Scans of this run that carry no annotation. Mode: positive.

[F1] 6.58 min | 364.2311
88.115, 263
99.091, 33
123.127, 25
224.236, 49
225.166, 23
251.288, 28
277.330, 27
280.219, 65
292.163, 143
304.283, 69
306.340, 54
307.207, 32
308.200, 146
317.282, 21
318.373, 63
319.225, 77
328.375, 23
332.329, 37
336.300, 29
346.267, 999
347.227, 196

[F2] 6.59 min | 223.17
101.111, 37
121.112, 42
123.079, 114
127.132, 72
137.148, 40
139.152, 32
147.123, 153
149.097, 112
151.186, 25
153.118, 53
161.153, 47
163.147, 90
165.155, 259
167.121, 83
177.107, 138
179.116, 37
181.130, 140
187.189, 127
191.146, 43
195.212, 39
205.148, 999

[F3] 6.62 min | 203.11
84.872, 34
112.094, 141
121.123, 31
123.103, 74
125.064, 59
135.101, 58
140.086, 174
143.150, 47
145.166, 69
155.113, 687
156.163, 34
157.095, 145
161.123, 999
170.199, 165
175.150, 707
185.126, 497

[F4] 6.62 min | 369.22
105.069, 999
111.043, 20
113.059, 30
119.049, 78
123.041, 43
135.079, 20
140.143, 23
149.059, 50
157.101, 30
177.088, 32
179.103, 40
181.083, 38
183.062, 33
185.095, 47
235.129, 36
237.109, 33
237.145, 21
253.140, 32
295.151, 49
295.187, 32
309.168, 35
309.203, 54
313.117, 31
369.217, 528

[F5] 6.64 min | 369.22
105.104, 757
123.137, 146
137.113, 122
177.032, 71
179.164, 73
183.110, 102
197.202, 126
209.136, 79
223.181, 99
233.148, 115
235.209, 81
237.205, 152
247.077, 84
249.180, 119
251.233, 63
253.112, 107
267.136, 79
281.222, 80
295.239, 297
309.221, 373
311.281, 185
313.124, 536
323.308, 178
333.268, 103
337.315, 111
339.303, 68
351.251, 999
352.253, 408

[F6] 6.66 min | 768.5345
292.319, 68
293.335, 28
337.082, 22
368.340, 23
375.333, 103
376.426, 339
392.304, 547
393.315, 999
398.414, 27
466.398, 44
467.277, 56
468.292, 32
473.261, 22
535.183, 25
583.518, 56
585.723, 25
586.381, 42
598.381, 22
600.479, 26
638.525, 25
699.603, 52
731.642, 42
733.756, 76
750.450, 285
751.602, 606

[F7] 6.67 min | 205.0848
99.069, 39
107.122, 50
111.099, 38
135.107, 357
137.126, 143
147.134, 226
149.055, 963
159.173, 79
161.040, 122
163.100, 549
177.204, 353
177.845, 20
187.134, 999

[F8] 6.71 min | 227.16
95.111, 28
99.113, 50
109.082, 36
111.115, 20
113.062, 28
121.126, 25
123.086, 37
127.138, 55
139.134, 29
141.117, 25
149.173, 34
151.138, 43
153.168, 66
155.153, 54
157.096, 30
163.198, 30
165.159, 50
167.107, 45
169.093, 225
171.197, 47
181.183, 94
185.168, 25
191.172, 746
195.112, 26
197.138, 37
199.238, 42
209.140, 999
210.172, 303

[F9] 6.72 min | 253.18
109.119, 26
113.149, 31
115.119, 32
123.091, 101
125.107, 32
137.107, 43
139.091, 30
149.145, 38
151.200, 28
153.093, 28
155.123, 25
165.097, 32
175.122, 58
177.130, 57
179.111, 51
181.092, 36
189.235, 46
193.176, 87
195.118, 203
197.153, 110
207.149, 82
209.205, 27
211.253, 59
217.151, 232
221.143, 100
225.257, 43
235.179, 999
236.269, 32

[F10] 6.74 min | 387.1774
96.980, 38
105.012, 999
119.008, 72
127.017, 146
145.123, 29
203.063, 24
233.103, 54
245.050, 26
263.048, 146
265.079, 86
281.038, 448
331.104, 406
369.200, 58

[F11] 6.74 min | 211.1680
95.085, 100
97.100, 48
99.080, 16
109.064, 36
109.101, 166
111.116, 19
113.059, 21
123.080, 98
123.116, 81
127.075, 126
133.101, 11
137.095, 52
137.132, 11
141.091, 73
147.116, 22
149.132, 11
151.111, 91
151.148, 14
153.090, 15
155.106, 29
165.126, 19
165.163, 168
175.112, 10
175.148, 18
183.065, 14
193.122, 55
193.158, 38
211.169, 999

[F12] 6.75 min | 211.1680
56.931, 22
71.065, 44
97.104, 107
99.101, 33
109.076, 231
113.060, 25
123.097, 220
125.140, 23
127.063, 200
133.174, 25
137.074, 148
141.177, 160
147.166, 85
149.197, 21
151.112, 123
153.136, 70
155.176, 100
165.195, 999
169.139, 55
175.138, 128
176.170, 28
183.151, 38
193.190, 998

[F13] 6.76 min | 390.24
306.180, 999
307.165, 28
362.243, 20
372.227, 21
390.240, 931

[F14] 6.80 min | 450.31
97.126, 54
115.073, 35
123.142, 90
137.109, 51
141.186, 34
155.098, 41
181.104, 37
337.280, 44
338.333, 32
345.265, 34
348.280, 52
366.336, 50
369.264, 89
376.234, 246
377.273, 474
387.253, 88
390.208, 66
392.307, 796
393.130, 85
394.156, 164
399.305, 65
404.314, 36
405.280, 46
414.450, 37
415.234, 100
418.188, 57
432.324, 580
433.246, 999

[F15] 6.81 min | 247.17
125.038, 106
135.092, 77
147.079, 25
149.114, 158
151.064, 31
163.185, 51
173.097, 180
175.149, 54
177.088, 115
187.103, 72
189.183, 226
191.123, 458
201.135, 294
203.143, 93
205.104, 231
211.168, 20
219.118, 499
229.127, 999

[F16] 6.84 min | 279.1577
149.026, 186
204.993, 999
221.127, 35
223.260, 21
233.252, 24
243.183, 26
261.200, 165

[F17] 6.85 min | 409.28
123.125, 24
277.201, 22
292.202, 307
293.202, 519
309.275, 43
332.288, 49
333.230, 189
335.278, 32
336.285, 22
337.189, 27
338.280, 21
349.260, 48
351.258, 30
361.282, 97
362.313, 39
391.308, 282
392.255, 999
394.338, 29

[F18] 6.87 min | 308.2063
109.088, 60
115.068, 89
123.083, 76
149.118, 32
151.157, 51
161.133, 49
181.167, 48
193.143, 81
195.090, 107
207.173, 85
208.121, 89
209.191, 33
221.116, 636
225.148, 71
231.229, 55
235.190, 56
239.186, 65
249.167, 126
251.174, 135
253.114, 999
253.728, 40
263.170, 166
267.288, 37
273.213, 111
277.151, 541
281.205, 53
291.227, 973
292.276, 42

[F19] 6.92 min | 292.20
113.103, 43
131.108, 114
149.162, 51
150.116, 48
165.963, 40
169.157, 54
170.160, 74
179.155, 56
180.108, 56
192.207, 42
209.128, 999
210.062, 265
217.154, 45
218.146, 47
219.081, 76
221.156, 113
222.165, 85
232.267, 57
233.214, 59
234.181, 46
235.099, 162
236.100, 220
250.219, 63
256.230, 45
263.928, 68
273.269, 67
274.216, 766
275.209, 489

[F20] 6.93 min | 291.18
109.140, 38
117.107, 36
123.109, 90
149.183, 106
151.066, 65
163.155, 103
169.083, 178
177.212, 41
179.025, 286
189.132, 39
203.145, 38
207.241, 44
209.137, 130
215.182, 36
217.172, 62
218.146, 35
219.187, 34
221.148, 296
227.252, 37
231.141, 82
233.181, 154
235.138, 999
245.116, 133
249.155, 125
255.203, 86
263.250, 60
273.150, 942
274.137, 116

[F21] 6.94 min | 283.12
111.104, 29
119.055, 125
128.986, 29
137.071, 26
147.037, 30
233.161, 20
237.175, 140
239.182, 33
247.148, 52
265.145, 999

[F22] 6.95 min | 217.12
74.099, 55
95.111, 227
105.114, 33
109.134, 38
111.098, 88
115.061, 25
119.135, 65
123.000, 52
133.092, 80
135.141, 148
138.132, 40
145.129, 37
147.171, 117
148.104, 40
149.096, 249
155.098, 123
156.155, 43
157.156, 68
159.108, 203
161.053, 426
171.178, 82
173.086, 228
175.137, 460
176.093, 70
187.126, 53
189.106, 999
199.137, 765
200.249, 32

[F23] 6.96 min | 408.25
123.116, 45
140.143, 12
159.068, 13
233.150, 18
245.128, 14
260.151, 436
277.155, 19
286.154, 15
288.170, 16
291.193, 115
292.201, 494
293.207, 24
306.180, 20
308.195, 95
318.180, 16
332.232, 185
334.236, 104
335.240, 21
336.190, 27
337.234, 60
338.234, 13
360.227, 101
361.235, 601
372.226, 42
390.237, 30
390.299, 29
408.247, 999

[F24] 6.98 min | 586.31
133.064, 73
135.080, 453
173.095, 51
191.106, 29
199.169, 40
285.147, 302
325.179, 318
419.220, 102
569.288, 999

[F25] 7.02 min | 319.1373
109.127, 43
137.089, 45
149.113, 79
179.096, 44
191.211, 71
197.147, 51
205.184, 37
211.109, 39
213.119, 52
217.146, 34
221.124, 112
225.164, 43
226.268, 38
233.173, 53
235.212, 57
243.234, 37
245.212, 47
249.099, 308
251.183, 84
259.162, 74
261.174, 77
263.187, 57
273.106, 999
277.138, 82
283.287, 65
291.156, 81
301.177, 657
302.169, 158

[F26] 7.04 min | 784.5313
199.169, 192
208.106, 94
361.255, 82
376.364, 98
377.212, 64
385.173, 61
391.290, 59
392.353, 85
393.233, 76
408.341, 343
409.277, 999
561.318, 56
599.629, 79
647.524, 82
657.401, 82
686.581, 75
697.627, 84
724.496, 70
725.541, 73
732.076, 95
741.608, 96
749.362, 199
754.325, 222
755.066, 771
757.610, 66
766.543, 356
767.478, 503
776.310, 157

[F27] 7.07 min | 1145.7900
265.090, 109
324.018, 166
513.532, 211
606.765, 226
690.618, 149
747.697, 148
790.604, 120
817.918, 231
859.186, 230
868.534, 543
919.498, 142
958.792, 229
975.967, 110
996.812, 143
1006.918, 211
1016.926, 303
1029.669, 165
1037.633, 246
1058.660, 113
1086.903, 200
1100.969, 178
1111.746, 146
1113.743, 260
1115.439, 159
1118.944, 141
1127.719, 123
1128.927, 999
1145.805, 944

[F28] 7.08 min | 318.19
95.078, 72
97.132, 102
109.142, 54
139.113, 46
141.169, 35
143.011, 31
149.134, 62
151.182, 30
157.165, 73
167.186, 110
169.134, 44
184.188, 34
188.230, 41
227.274, 31
230.195, 33
241.268, 106
249.199, 104
251.198, 37
255.263, 75
258.198, 44
262.289, 45
272.144, 84
273.325, 81
283.344, 107
286.281, 60
290.245, 66
300.206, 479
301.173, 999

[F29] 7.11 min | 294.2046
221.138, 865
238.131, 20
276.285, 155
277.210, 999
294.205, 72

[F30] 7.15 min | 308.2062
123.121, 37
207.106, 999
221.213, 24
224.122, 470
225.121, 146
234.163, 26
250.230, 35
252.207, 43
266.213, 20
272.190, 54
276.194, 26
280.223, 44
290.209, 540
291.147, 361

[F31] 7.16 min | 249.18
99.122, 49
109.131, 36
123.127, 25
127.062, 457
135.170, 83
149.071, 117
151.136, 23
161.028, 56
163.127, 29
165.141, 33
167.182, 20
173.178, 36
175.147, 110
179.133, 96
189.138, 59
191.154, 82
193.117, 88
203.146, 170
205.239, 28
207.143, 53
213.232, 37
217.073, 49
221.165, 66
231.178, 999

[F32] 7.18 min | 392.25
207.112, 23
308.195, 999
374.242, 485
392.252, 484

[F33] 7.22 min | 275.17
109.136, 38
137.151, 35
149.074, 164
153.159, 355
163.155, 44
169.125, 65
175.140, 39
177.165, 49
179.195, 36
187.233, 63
189.190, 68
191.176, 71
199.186, 35
201.232, 76
203.178, 42
205.123, 81
207.157, 26
215.223, 141
217.198, 167
218.215, 25
219.105, 999
229.233, 278
231.192, 76
233.231, 120
239.102, 86
247.219, 161
257.158, 903
258.204, 87

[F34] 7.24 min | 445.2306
123.146, 96
139.039, 112
149.197, 94
195.189, 93
197.181, 152
237.128, 112
239.105, 189
253.229, 161
255.244, 254
285.079, 111
291.228, 111
297.242, 128
313.196, 264
329.284, 207
353.165, 94
369.376, 116
371.302, 286
377.294, 117
385.143, 225
387.339, 170
400.144, 302
409.310, 165
410.295, 191
413.313, 119
415.307, 122
427.321, 999
428.269, 539
429.065, 325

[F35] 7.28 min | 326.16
113.136, 42
140.151, 70
200.233, 37
207.198, 155
224.250, 37
225.187, 52
228.193, 92
243.146, 184
244.104, 33
251.062, 128
252.234, 50
253.236, 47
266.275, 42
267.267, 65
268.289, 64
269.289, 45
270.240, 76
280.278, 135
281.256, 267
284.327, 112
291.283, 74
293.243, 42
294.290, 116
298.335, 52
307.207, 84
308.326, 999
309.218, 495
311.332, 71

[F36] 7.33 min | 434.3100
99.128, 31
113.097, 43
157.028, 34
225.258, 33
269.177, 30
282.088, 40
292.365, 38
304.187, 54
329.382, 35
332.406, 37
333.301, 35
334.676, 31
350.368, 88
353.393, 41
371.295, 73
374.239, 54
376.257, 999
387.258, 39
388.286, 316
389.281, 773
391.432, 40
392.365, 79
398.405, 43
415.108, 100
416.274, 454
417.247, 229
425.885, 55
434.310, 167

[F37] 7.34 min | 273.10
185.135, 21
203.069, 140
213.101, 999
215.171, 47
217.241, 40
227.165, 24
229.267, 22
231.204, 34
245.245, 36
255.264, 147
256.142, 25

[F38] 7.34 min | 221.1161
99.044, 11
121.064, 9
125.059, 6
133.101, 7
135.080, 6
137.059, 36
147.116, 6
149.059, 14
149.096, 8
151.074, 8
151.111, 11
161.096, 10
163.111, 6
165.054, 280
165.092, 8
175.111, 31
177.090, 15
179.106, 163
193.085, 106
193.122, 72
203.106, 108
203.178, 8
221.116, 999

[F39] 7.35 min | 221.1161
149.182, 37
151.119, 23
161.092, 38
165.034, 999
175.146, 52
177.142, 38
179.208, 106
193.140, 140
203.131, 649

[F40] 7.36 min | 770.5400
171.144, 111
227.095, 226
379.356, 321
393.371, 498
394.306, 358
395.252, 890
410.301, 110
444.880, 124
468.474, 119
570.347, 106
614.526, 148
629.388, 195
672.816, 109
682.294, 230
696.011, 229
713.373, 128
717.778, 279
726.490, 129
734.547, 214
735.570, 461
736.469, 171
738.462, 149
740.745, 579
741.502, 142
752.459, 627
753.530, 999
761.929, 342
762.542, 207

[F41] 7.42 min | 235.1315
95.048, 104
113.059, 999
123.080, 23
135.080, 44
147.080, 32
149.059, 133
151.075, 32
161.095, 51
165.090, 44
167.070, 52
175.111, 43
179.070, 34
179.106, 37
189.090, 36
189.127, 83
217.121, 128
235.132, 85

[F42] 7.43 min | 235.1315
113.097, 999
135.085, 68
149.013, 20
151.136, 24
165.087, 40
167.105, 127
175.115, 31
179.116, 61
189.240, 39
193.175, 21
217.135, 277

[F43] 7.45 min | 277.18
109.101, 54
121.028, 24
135.080, 34
137.059, 58
137.096, 34
149.059, 181
155.106, 24
165.054, 268
175.111, 41
179.106, 23
189.090, 24
193.121, 108
203.106, 27
221.116, 999
259.167, 29
277.177, 450

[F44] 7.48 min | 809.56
376.323, 139
398.359, 202
433.333, 313
434.298, 999
603.561, 170
615.613, 139
624.747, 276
648.558, 143
649.651, 158
681.701, 111
705.345, 159
712.819, 107
723.684, 235
726.429, 113
749.535, 231
750.622, 176
751.566, 341
757.542, 115
773.604, 132
774.604, 179
778.301, 206
779.185, 326
780.066, 382
783.641, 149
791.402, 398
792.375, 754
793.411, 645
800.779, 792

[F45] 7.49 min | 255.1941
95.085, 88
107.085, 98
109.101, 244
113.059, 68
121.100, 124
123.116, 92
125.095, 46
135.117, 69
137.096, 69
149.132, 53
151.111, 64
151.148, 63
154.085, 168
161.132, 70
175.147, 72
177.127, 55
177.163, 205
179.142, 119
191.179, 413
195.064, 147
195.137, 405
195.174, 45
201.162, 65
209.189, 202
219.173, 384
223.095, 115
227.091, 93
237.184, 999

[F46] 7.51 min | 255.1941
109.092, 23
113.080, 64
131.119, 23
154.102, 56
191.210, 64
195.159, 153
209.190, 73
219.194, 107
227.197, 23
237.212, 999

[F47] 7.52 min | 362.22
97.033, 215
99.117, 255
101.092, 132
111.096, 160
113.041, 267
115.120, 67
123.027, 164
137.112, 64
151.159, 58
157.074, 122
169.109, 60
234.266, 59
247.283, 96
248.252, 163
279.193, 124
289.241, 97
291.223, 98
292.230, 271
299.226, 100
302.311, 106
306.222, 185
312.768, 80
316.230, 60
326.312, 76
330.278, 64
334.314, 64
344.283, 830
345.225, 999

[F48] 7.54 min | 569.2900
131.128, 25
135.039, 598
149.035, 60
159.089, 75
173.081, 95
191.066, 32
265.128, 315
283.171, 85
285.155, 955
307.275, 34
312.338, 27
325.211, 999
326.050, 29
327.231, 514
339.323, 32
423.280, 28
433.407, 22
457.375, 103
467.284, 33
475.312, 24
495.335, 29
509.301, 35
511.405, 26
523.422, 38
537.376, 38
551.506, 131
552.309, 65
560.810, 39

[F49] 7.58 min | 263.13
113.137, 32
119.145, 35
123.093, 102
127.129, 22
135.164, 34
141.076, 355
149.084, 160
151.103, 20
163.139, 33
165.124, 23
167.190, 33
175.129, 92
177.119, 116
179.227, 31
187.167, 30
189.199, 46
191.149, 30
193.179, 26
201.169, 57
203.116, 53
205.213, 57
207.205, 49
217.156, 176
221.202, 51
227.185, 42
233.216, 33
235.194, 69
245.183, 999

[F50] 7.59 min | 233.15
111.130, 67
119.069, 53
121.156, 44
133.103, 23
135.066, 335
147.088, 23
149.094, 323
161.174, 42
163.107, 313
173.164, 76
175.133, 114
177.174, 243
187.112, 162
189.188, 113
191.100, 249
205.127, 482
215.123, 999

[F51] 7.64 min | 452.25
99.039, 574
101.097, 86
109.131, 100
111.069, 256
113.058, 568
115.086, 108
121.045, 105
123.081, 262
131.122, 109
141.168, 116
155.113, 79
157.057, 226
169.149, 130
322.306, 140
351.224, 87
381.302, 251
382.307, 87
392.332, 157
393.331, 148
394.295, 206
407.354, 169
417.224, 200
418.303, 325
420.377, 99
433.420, 125
434.311, 999
435.247, 809
437.292, 94

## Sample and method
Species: Homo sapiens
MS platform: LTQ Orbitrap Velos
Preparation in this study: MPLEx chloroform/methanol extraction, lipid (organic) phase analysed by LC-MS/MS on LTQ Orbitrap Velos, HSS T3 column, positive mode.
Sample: treatment: mock infection; method: lipidomics, positive mode, HSS T3 column, LTQ Orbitrap Velos; extract: MPLEx chloroform phase (lipids); time: 0 h; material: primary human microvascular endothelial cells
Title: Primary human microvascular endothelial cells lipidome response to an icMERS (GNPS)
